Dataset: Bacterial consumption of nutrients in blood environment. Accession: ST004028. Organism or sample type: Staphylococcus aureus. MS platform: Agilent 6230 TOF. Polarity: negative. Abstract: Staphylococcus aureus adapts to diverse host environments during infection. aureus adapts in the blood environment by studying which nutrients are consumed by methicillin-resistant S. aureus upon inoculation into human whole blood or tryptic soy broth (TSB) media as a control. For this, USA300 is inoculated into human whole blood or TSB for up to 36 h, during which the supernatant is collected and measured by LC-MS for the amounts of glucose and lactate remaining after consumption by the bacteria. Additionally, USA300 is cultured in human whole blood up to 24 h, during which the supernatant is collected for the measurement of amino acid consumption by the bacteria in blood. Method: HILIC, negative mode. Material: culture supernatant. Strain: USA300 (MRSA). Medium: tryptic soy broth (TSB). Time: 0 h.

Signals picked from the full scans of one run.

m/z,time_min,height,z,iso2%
316.145,4.27,1.1e4,-,-
326.120,4.27,9.7e3,-,-
515.221,4.27,8.4e3,-,-
589.306,4.27,8.2e3,-,-
548.288,4.27,8.0e3,-,-
504.155,4.27,7.9e3,-,-
466.251,4.27,7.1e3,-,-
508.134,4.28,3.8e4,1,-
324.142,4.28,2.9e4,-,-
316.087,4.28,1.8e4,-,-
180.054,4.28,8.7e3,-,-
466.244,4.28,7.6e3,-,-
764.337,4.28,7.2e3,-,-
431.172,4.28,7.1e3,-,-
716.323,4.30,2.9e4,1,-
440.095,4.30,1.1e4,-,-
466.147,4.30,9.6e3,-,-
545.205,4.30,9.6e3,-,-
831.388,4.32,3.7e4,1,-
767.372,4.32,2.8e4,1,-
589.230,4.32,2.0e4,-,-
301.118,4.32,1.9e4,-,-
695.265,4.32,1.3e4,-,-
781.205,4.32,1.2e4,-,-
503.031,4.32,1.1e4,-,-
711.328,4.32,9.4e3,-,-
591.076,4.32,9.0e3,-,-
505.028,4.32,8.7e3,-,-
210.074,4.32,7.4e3,-,-
571.267,4.33,4.3e4,1,-
513.062,4.33,2.5e4,-,-
515.058,4.33,1.1e4,-,-
683.224,4.33,7.1e3,-,-
477.012,4.33,6.9e3,-,-
545.275,4.33,6.8e3,-,-
204.971,4.33,6.7e3,-,-
532.242,4.33,6.5e3,-,-
435.043,4.35,3.6e4,1,69
142.050,4.35,1.8e4,-,-
506.191,4.35,1.6e4,-,-
